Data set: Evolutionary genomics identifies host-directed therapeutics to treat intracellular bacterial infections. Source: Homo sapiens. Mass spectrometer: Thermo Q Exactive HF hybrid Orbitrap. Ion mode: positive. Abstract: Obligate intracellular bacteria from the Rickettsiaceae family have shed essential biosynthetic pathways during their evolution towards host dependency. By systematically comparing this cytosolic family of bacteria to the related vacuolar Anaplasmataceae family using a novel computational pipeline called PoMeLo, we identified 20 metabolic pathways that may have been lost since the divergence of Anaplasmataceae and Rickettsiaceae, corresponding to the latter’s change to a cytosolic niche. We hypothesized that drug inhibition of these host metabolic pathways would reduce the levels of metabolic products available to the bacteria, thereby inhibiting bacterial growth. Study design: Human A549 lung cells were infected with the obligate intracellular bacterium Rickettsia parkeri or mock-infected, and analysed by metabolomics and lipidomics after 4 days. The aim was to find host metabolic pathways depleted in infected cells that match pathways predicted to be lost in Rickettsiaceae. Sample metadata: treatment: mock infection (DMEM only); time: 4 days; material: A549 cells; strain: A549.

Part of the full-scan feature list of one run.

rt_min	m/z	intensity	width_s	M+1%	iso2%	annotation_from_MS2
7.06	826.6708	4.7e7	13	51	14	PC O-40:3, C48H92NO7P [M+H]+
7.06	617.5118	3.7e7	6	43	10	C37H70O5 [M+Na]+
7.06	667.5274	2.6e7	5	45	11
7.06	612.5566	1.0e8	5	41	9	DG 34:1, C37H70O5 [M+NH4]+
7.07	339.2892	1.7e7	6	21	2	C21H39O3+
7.09	815.7000	9.0e7	6	52	15	SM 42:1;O2, C47H95N2O6P [M+H]+
7.11	638.5722	1.3e8	7	43	9	DG 36:2, C39H72O5 [M+NH4]+
7.11	643.5274	2.3e7	7	46	-
7.12	789.6853	3.3e7	6	52	14	SM 40:0;O2, C45H93N2O6P [M+H]+
7.13	810.6822	3.2e7	6	54	16	HexCer 42:2;O2, C48H91NO8 [M+H]+
7.14	774.6011	1.1e7	8	49	13	C43H85NO8P+
7.17	782.6062	2.2e7	6	52	15
7.17	784.6666	1.4e7	5	54	15	HexCer 40:1;O2, C46H89NO8 [M+H]+
7.17	894.6947	1.3e7	9	57	18	PC 44:4, C52H96NO8P [M+H]+
7.19	827.7019	5.1e7	5	57	15
7.19	850.6318	1.1e7	5	57	17	C49H89NO8P+
7.19	800.6165	1.9e7	9	45	13	C45H87NO8P+
7.20	801.6861	1.5e8	5	54	15
7.22	646.6135	3.1e7	5	46	11
7.24	800.6536	3.8e7	6	-	-	PC O-38:2, C46H90NO7P [M+H]+
7.24	826.6697	2.3e7	8	43	-	PC O-40:3, C48H92NO7P [M+H]+
7.30	776.6532	3.7e7	5	49	13	PC O-36:0, C44H90NO7P [M+H]+
7.31	831.6953	7.7e7	5	53	15	C47H96N2O7P+
7.31	814.6771	1.7e7	5	44	-
7.33	802.6688	1.4e8	6	52	14	PC O-38:1, C46H92NO7P [M+H]+
7.36	828.6835	3.4e7	8	53	16	PC O-40:2, C48H94NO7P [M+H]+
7.37	646.6137	1.3e7	5	49	11	Cer 42:3;O2, C42H79NO3 [M+H]+
7.37	593.5984	1.2e7	5	46	8
7.39	664.5881	2.5e7	6	48	11
7.40	669.5433	1.4e7	5	47	11
7.42	822.6740	1.7e7	7	51	12
7.45	672.5930	1.1e7	5	48	14	C43H78NO4+
7.47	758.6061	2.0e7	6	52	-
7.50	841.7156	1.4e8	5	57	17	SM 44:2;O2, C49H97N2O6P [M+H]+
7.55	815.7002	1.3e9	6	53	15	SM 42:1;O2, C47H95N2O6P [M+H]+
7.55	844.6788	8.3e7	8	52	15	PC 40:1, C48H94NO8P [M+H]+
7.55	837.6817	3.4e7	7	50	18
7.55	874.6538	1.4e7	6	48	15	PS 42:1, C48H92NO10P [M+H]+
7.57	870.6945	1.6e8	6	57	17	PC 42:2, C50H96NO8P [M+H]+
7.58	664.5877	1.0e8	6	45	12
7.59	896.7101	4.9e7	6	59	19	PC 44:3, C52H98NO8P [M+H]+
7.59	669.5429	1.9e7	3	42	10
7.60	664.6235	1.4e7	5	48	-
7.61	555.5349	1.1e7	4	45	9
7.62	577.5169	1.1e7	4	41	7
7.63	603.5325	1.6e7	5	41	9
7.63	828.6924	1.6e8	5	55	16
7.63	810.6816	2.9e7	5	54	16	HexCer 42:2;O2, C48H91NO8 [M+H]+
7.64	581.5506	3.1e7	5	43	9
7.64	598.5772	1.3e7	5	43	9
7.64	563.5399	1.1e7	5	44	6
7.66	850.6741	1.7e7	6	60	-
7.67	640.5878	2.0e7	7	45	10	DG 36:1, C39H74O5 [M+NH4]+
7.71	645.5432	1.5e7	5	42	12
7.75	666.6034	1.4e7	10	46	12	C41H80NO5+
7.77	817.7161	2.8e7	5	51	14	SM 42:0;O2, C47H97N2O6P [M+H]+
7.77	670.6111	2.2e7	6	-	-
7.77	828.6476	1.2e7	7	49	14	C47H91NO8P+
7.79	648.6292	1.1e8	5	45	12	Cer 42:2;O2, C42H81NO3 [M+H]+
7.79	630.6187	3.0e7	6	47	-
7.80	812.6979	4.6e7	6	-	-	HexCer 42:1;O2, C48H93NO8 [M+H]+
7.82	622.6138	2.9e7	5	46	9	Cer 40:1;O2, C40H79NO3 [M+H]+
7.82	813.7012	2.5e7	6	29	-
7.82	834.6795	1.5e7	7	58	-
7.82	632.6342	2.3e7	5	47	10
7.86	829.7186	2.3e7	6	54	-
7.94	830.7000	1.5e7	8	53	-	PC O-40:1, C48H96NO7P [M+H]+
8.14	666.6398	3.2e7	5	48	12
8.14	872.7106	2.7e7	10	56	18	PC 42:1, C50H98NO8P [M+H]+
8.14	648.6293	1.6e7	8	46	-
8.14	636.6293	1.4e7	5	45	10	Cer 41:1;O2, C41H81NO3 [M+H]+
8.14	688.6216	1.4e7	5	47	13
8.16	898.7261	4.3e7	6	57	18	PC 44:2, C52H100NO8P [M+H]+
8.16	843.7318	2.2e7	6	55	17	SM 44:1;O2, C49H99N2O6P [M+H]+
8.41	676.6604	1.6e7	5	48	13	Cer 44:2;O2, C44H85NO3 [M+H]+
8.43	650.6448	1.1e8	5	46	11	Cer 42:1;O2, C42H83NO3 [M+H]+
8.43	672.6266	3.4e7	6	48	12
8.44	632.6342	3.3e7	5	48	-	Cer 42:1;O2, C42H83NO3 [M+H-H2O]+
8.44	751.7651	1.3e7	6	55	17
8.44	737.7490	1.1e7	6	55	16	C47H97N2O3+
8.48	634.6497	2.1e7	10	48	-
8.78	900.7421	1.4e7	6	58	19	PC 44:1, C52H102NO8P [M+H]+
9.00	636.6658	2.0e7	5	47	9
9.18	1364.9601	1.6e7	6	79	37
9.19	764.6764	1.4e7	8	50	15
9.20	1395.9286	1.1e7	6	77	40
9.21	1390.9758	7.5e7	7	85	38
9.24	790.6920	1.9e7	12	56	19	TG 46:3, C49H88O6 [M+NH4]+
9.29	1416.9904	4.7e7	7	89	42
9.37	1443.0058	1.9e7	7	91	43
9.39	866.7234	1.8e7	8	60	-	TG 52:7, C55H92O6 [M+NH4]+
9.43	816.7076	1.1e7	22	59	-
9.43	892.7387	2.3e7	13	66	-	TG 54:8, C57H94O6 [M+NH4]+
9.52	885.6724	1.3e7	5	62	23
9.53	880.7178	3.1e8	5	66	22
9.53	863.6914	3.1e7	5	70	24
9.53	964.8114	1.5e7	5	78	31
9.53	908.7488	1.3e7	5	65	24
9.55	950.7957	1.6e7	5	84	29
9.58	918.7545	2.0e7	12	65	-
